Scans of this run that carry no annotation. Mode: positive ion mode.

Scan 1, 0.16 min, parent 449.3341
strong (>30%): 59.0628 449.3370
medium (5-30%): 329.0334 414.3426 432.2674
weak (<5%): 171.1480 235.1582 368.3416 389.0172

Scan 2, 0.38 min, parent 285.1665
strong (>30%): 135.0023 202.9684 203.0656 224.0626 225.0482
medium (5-30%): 104.9918 120.9654 120.9858 139.0471 142.0836 155.0315 165.0096 172.0912 173.0742 182.0555 203.0301 203.1001 210.0834 217.0047 229.1007 255.1695 267.1331

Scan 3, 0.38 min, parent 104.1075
strong (>30%): 104.1053
medium (5-30%): 58.0658 60.0821
weak (<5%): 59.0749

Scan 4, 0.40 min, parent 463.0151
strong (>30%): 135.0020 299.0072 463.0146
medium (5-30%): 217.0007 217.0804 268.9941 381.0867
weak (<5%): 402.9502

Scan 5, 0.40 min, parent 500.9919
strong (>30%): 186.9951 254.9824 268.9975 418.9844 500.9912
medium (5-30%): 104.9926 172.9796 336.9841 337.0662 350.9987 433.0101 440.9955
weak (<5%): 223.0924 299.0078 441.1201

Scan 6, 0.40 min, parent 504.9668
strong (>30%): 186.9945 268.9971 422.9657 504.9682
medium (5-30%): 104.9918 258.9580 340.9843 422.9490 444.9904
weak (<5%): 363.0474

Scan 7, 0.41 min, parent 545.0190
strong (>30%): 135.0027 299.0073 545.0166
medium (5-30%): 186.9982 217.0067 217.0777 226.9877 244.9479 268.9961 269.0125 299.0744 320.9246 380.9998 381.0075 381.0824 463.0004 463.0146 463.0397 484.9314 501.0070
weak (<5%): 269.0453 501.0360

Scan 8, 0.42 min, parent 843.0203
strong (>30%): 269.0043 433.0133 514.9963 515.0349 679.0164 783.0112
medium (5-30%): 268.9907
weak (<5%): 128.9536

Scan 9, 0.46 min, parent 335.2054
strong (>30%): 335.2058
medium (5-30%): 59.0633 256.9637 275.1728
weak (<5%): 128.9521 149.0217 171.0215 186.9928 253.0196 253.1393 274.9369 275.1205 318.1566

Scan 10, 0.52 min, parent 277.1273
strong (>30%): 157.0501 203.0900 277.1295
medium (5-30%): 98.9765 115.0405 157.0250 158.0151 217.0493 221.1150 231.1009 235.1767 236.0746 260.1583
weak (<5%): 129.0172

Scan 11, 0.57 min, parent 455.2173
strong (>30%): 69.0464 455.2169
medium (5-30%): 414.2763
weak (<5%): 105.0692 121.0682 267.1398 372.9539 387.1724 387.1913

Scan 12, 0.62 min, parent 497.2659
strong (>30%): 111.0906 437.1942 497.2678
medium (5-30%): 83.0619 111.1016 123.0786 377.1234 377.1484 392.8996 423.1783 436.9508 437.0762 438.1970

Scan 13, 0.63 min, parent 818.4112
strong (>30%): 415.2124 432.2402 818.4086
medium (5-30%): 119.0857 387.1796 404.2065
weak (<5%): 281.1457

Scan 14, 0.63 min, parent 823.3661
strong (>30%): 437.1903 823.3680
medium (5-30%): 409.1633

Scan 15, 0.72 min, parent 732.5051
strong (>30%): 318.2997
medium (5-30%): 732.5106

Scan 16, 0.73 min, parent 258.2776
strong (>30%): 258.2787
medium (5-30%): 88.1136 98.9756 157.0170 173.1258 174.1287 241.1106 241.1858
weak (<5%): 89.0353 123.0812 123.1227 131.0786 173.1377 197.9567 205.1985 216.8701 223.0999 223.1659 241.0898 241.1315 241.1545 241.2149

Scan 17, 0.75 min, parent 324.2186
strong (>30%): 230.2474 279.1573 307.2484 324.2179
medium (5-30%): 59.0522 59.0632 149.0213 173.1556 205.0899 288.2478 288.2996
weak (<5%): 97.0628 115.1137 131.0681 289.1705 307.1828

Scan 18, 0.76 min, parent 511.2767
strong (>30%): 97.0792 230.2488 231.2519 293.1929 325.2169 388.8961 448.9317 451.2339 476.2178 494.2378
medium (5-30%): 59.0667 97.0693 232.2539 232.2733 233.2582 302.9804 325.2339 404.9575 476.2497 494.2241
weak (<5%): 311.2054 352.9784

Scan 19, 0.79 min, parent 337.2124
strong (>30%): 59.0628 337.2168
weak (<5%): 279.0937

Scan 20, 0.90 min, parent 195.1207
strong (>30%): 135.0840 195.1220
medium (5-30%): 112.9682 133.0918 136.0495 154.1209
weak (<5%): 139.1171 153.0662

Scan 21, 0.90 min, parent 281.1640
strong (>30%): 149.0227 150.0265 151.0277 281.1654
medium (5-30%): 206.0883 207.0903

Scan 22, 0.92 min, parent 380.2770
strong (>30%): 102.1278
medium (5-30%): 251.0483 363.3033 380.2751
weak (<5%): 60.0823 149.0206

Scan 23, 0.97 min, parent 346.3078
strong (>30%): 59.0622 98.9843 252.9961 329.0030 346.3064
medium (5-30%): 88.1151 132.0987 174.9901 175.0002 176.9865 250.9988 288.2495 304.1606 311.1765 311.1879 311.2172 329.0755 329.0947 329.1774 329.1993 329.2227 329.3027

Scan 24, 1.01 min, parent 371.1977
strong (>30%): 59.0623 275.2731 371.1938
medium (5-30%): 88.1147 129.0558 166.9518 268.2585 310.9748
weak (<5%): 128.9525 147.0616 293.2133

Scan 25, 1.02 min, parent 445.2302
strong (>30%): 445.2317
medium (5-30%): 59.0610 296.9957 340.9904 428.1966
weak (<5%): 59.0696

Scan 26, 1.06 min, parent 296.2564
strong (>30%): 149.0231
medium (5-30%): 205.0859 279.1591 296.2560

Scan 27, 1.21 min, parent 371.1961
strong (>30%): 59.0622 371.1948
medium (5-30%): 88.1123 111.0420 147.0660 241.1776 259.1904 268.2520 268.9783 285.9532 354.2191
weak (<5%): 83.0506 129.0506

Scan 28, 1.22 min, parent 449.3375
strong (>30%): 59.0635 449.3311
medium (5-30%): 171.1489 282.9395 286.2563 389.0479
weak (<5%): 80.9508

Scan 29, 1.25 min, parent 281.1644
strong (>30%): 149.0230 150.0273 151.0280 281.1662
medium (5-30%): 122.0305 206.0859 207.0874 207.0988

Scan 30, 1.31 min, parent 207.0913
strong (>30%): 151.0262 191.0040
medium (5-30%): 165.9654

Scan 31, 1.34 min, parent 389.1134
strong (>30%): 59.0635 111.0883 149.0447 207.0289 223.0655 281.0527 297.0808 372.2360 372.3180
medium (5-30%): 129.0539 149.0199 208.9995 263.0228 265.0266 266.9227 345.0158 352.9792 355.0714 371.1216 371.3052 372.2169 389.1114

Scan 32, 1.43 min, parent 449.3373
strong (>30%): 59.0630 449.3369
medium (5-30%): 389.0208 405.0234
weak (<5%): 88.1139 171.0714 326.9191 360.9791 386.9913 432.3431

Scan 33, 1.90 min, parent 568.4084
strong (>30%): 510.3542
medium (5-30%): 184.0728 492.3444 568.4080

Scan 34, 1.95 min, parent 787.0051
strong (>30%): 532.3343
medium (5-30%): 473.2625 787.0082

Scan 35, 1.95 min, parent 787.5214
strong (>30%): 532.3337 533.3395 787.5114
medium (5-30%): 473.2626 474.2668

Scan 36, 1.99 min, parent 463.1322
strong (>30%): 207.0307 223.0627 281.0513 297.0847 355.0722 371.1030
medium (5-30%): 59.0632 149.0448 167.0521 265.0132 265.0297 267.0007 301.1316 301.1515 341.0054 342.0237 429.1016 429.1221 430.0891 445.1218 445.1957 463.1299

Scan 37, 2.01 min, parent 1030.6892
strong (>30%): 1030.6870
medium (5-30%): 510.3524 1019.7020
weak (<5%): 104.1075 473.2703 524.3650 532.3365 1020.6943

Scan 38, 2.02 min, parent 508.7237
strong (>30%): 184.0689 184.0825 230.2550 256.1106 492.3319
medium (5-30%): 118.1225 124.9968 307.2058 435.2275

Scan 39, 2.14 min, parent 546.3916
strong (>30%): 546.3931
medium (5-30%): 291.2358 529.3648
weak (<5%): 121.0605 165.0872 165.0954 301.3008 335.2489 403.2318 511.2977 511.3856

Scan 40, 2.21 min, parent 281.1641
strong (>30%): 149.0225 150.0268 151.0286 281.1661
medium (5-30%): 123.0343 207.0901

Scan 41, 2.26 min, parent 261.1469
strong (>30%): 98.9745 158.9960 160.0324
medium (5-30%): 99.9751 140.0055 159.9932 201.0195 201.0528 219.0493 220.0599 243.1564 244.1258

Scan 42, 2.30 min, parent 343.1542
strong (>30%): 302.1443 308.2550 326.2672
medium (5-30%): 163.0758 256.1599 264.2669 301.1360 301.1634 343.1523

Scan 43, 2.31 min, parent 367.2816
strong (>30%): 88.1128 89.1155
medium (5-30%): 322.3043
weak (<5%): 280.0964

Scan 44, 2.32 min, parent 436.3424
strong (>30%): 391.2820 436.3413
medium (5-30%): 149.0251 217.0539 261.0369 279.1462 376.1523 377.1152 377.1330 419.3352 419.3620
weak (<5%): 71.0889 88.1129 102.1262 167.0359 377.1006 419.3938

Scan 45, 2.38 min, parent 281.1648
strong (>30%): 149.0212 150.0255 151.0275 281.1655
medium (5-30%): 206.0867 207.0924

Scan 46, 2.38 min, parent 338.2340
strong (>30%): 59.0629 338.2313
medium (5-30%): 60.0627 60.0732 60.0813 280.1833 321.1755

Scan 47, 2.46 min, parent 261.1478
strong (>30%): 98.9803 139.9963
medium (5-30%): 99.9736 158.9901 159.0008 160.0383

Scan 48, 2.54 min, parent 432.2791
strong (>30%): 415.2122 415.2513 432.2765
medium (5-30%): 88.1160 119.0839 133.0825 135.0811 301.1351 397.1950 397.2979 397.3171 414.3133 415.2947
weak (<5%): 91.0583 226.9826 281.1393

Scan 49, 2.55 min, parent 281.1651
strong (>30%): 149.0225 150.0258 151.0276 281.1648
medium (5-30%): 206.0890 207.0906

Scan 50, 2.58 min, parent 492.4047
strong (>30%): 102.1280 492.4024
medium (5-30%): 433.2638 475.3045
weak (<5%): 163.0135 363.1649 433.2792

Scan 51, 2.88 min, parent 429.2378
strong (>30%): 429.2401
medium (5-30%): 59.0630 383.3304
weak (<5%): 88.1122 324.9551 366.9453

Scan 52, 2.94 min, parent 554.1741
strong (>30%): 355.0695 371.1011 554.1755
medium (5-30%): 207.0321 223.0627 266.9994 281.0510 519.1412 537.1508
weak (<5%): 297.0828

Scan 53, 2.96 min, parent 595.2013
strong (>30%): 595.2026
medium (5-30%): 59.0630 317.1113
weak (<5%): 88.1171 205.1655 301.1426 413.2679 445.0075 472.9163 472.9967 488.9139 490.9489 490.9637 532.8631 532.9441 535.0874 535.1357 535.2540 550.8471 550.8934 577.2733 593.2838

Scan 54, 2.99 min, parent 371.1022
strong (>30%): 59.0619 129.0541 241.1789 259.1891 266.9984 355.0704 371.1003
medium (5-30%): 55.0586 57.0760 71.0899 73.0468 101.0590 111.0470 128.9555 147.0637 250.9688 268.9598 281.0533 308.9779 326.9332 355.2153 356.2242

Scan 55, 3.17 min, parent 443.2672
strong (>30%): 309.2101 443.2664
medium (5-30%): 383.2464

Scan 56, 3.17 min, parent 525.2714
strong (>30%): 465.2473 525.2699
medium (5-30%): 391.2146

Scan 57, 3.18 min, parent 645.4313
strong (>30%): 301.1402
medium (5-30%): 367.2812 645.4334

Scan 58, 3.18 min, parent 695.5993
strong (>30%): 351.3067 580.5342 695.5965

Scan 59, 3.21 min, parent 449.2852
strong (>30%): 59.0631 367.2800
medium (5-30%): 449.2798

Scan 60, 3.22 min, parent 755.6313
strong (>30%): 755.6317
medium (5-30%): 365.1314 411.2928 695.3994
weak (<5%): 59.0613 365.1534 367.2791 411.2389 411.2585 413.2573 695.4906 695.5316

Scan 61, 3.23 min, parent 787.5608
strong (>30%): 443.2675 727.5343 787.5602
medium (5-30%): 309.2113 383.2442 653.5051
weak (<5%): 397.2983 401.2557 635.4860

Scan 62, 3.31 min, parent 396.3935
strong (>30%): 59.0626 396.3954
medium (5-30%): 118.1196 295.1962 312.1673 361.2935 379.2947
weak (<5%): 118.1269 154.0314 239.1358 301.1374 336.1661 355.0796 355.2107 355.2373 361.2792 379.2406 379.3203 379.3597

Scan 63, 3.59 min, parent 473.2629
strong (>30%): 413.2642 473.2640
medium (5-30%): 59.0628 301.1414 414.2705 415.2759
weak (<5%): 88.1128

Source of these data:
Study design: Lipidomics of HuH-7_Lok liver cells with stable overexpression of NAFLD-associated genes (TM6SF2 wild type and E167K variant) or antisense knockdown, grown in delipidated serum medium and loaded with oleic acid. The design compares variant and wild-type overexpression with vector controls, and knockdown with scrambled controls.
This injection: material: lipid standards; method: positive mode QTOF; run type: standard
Project: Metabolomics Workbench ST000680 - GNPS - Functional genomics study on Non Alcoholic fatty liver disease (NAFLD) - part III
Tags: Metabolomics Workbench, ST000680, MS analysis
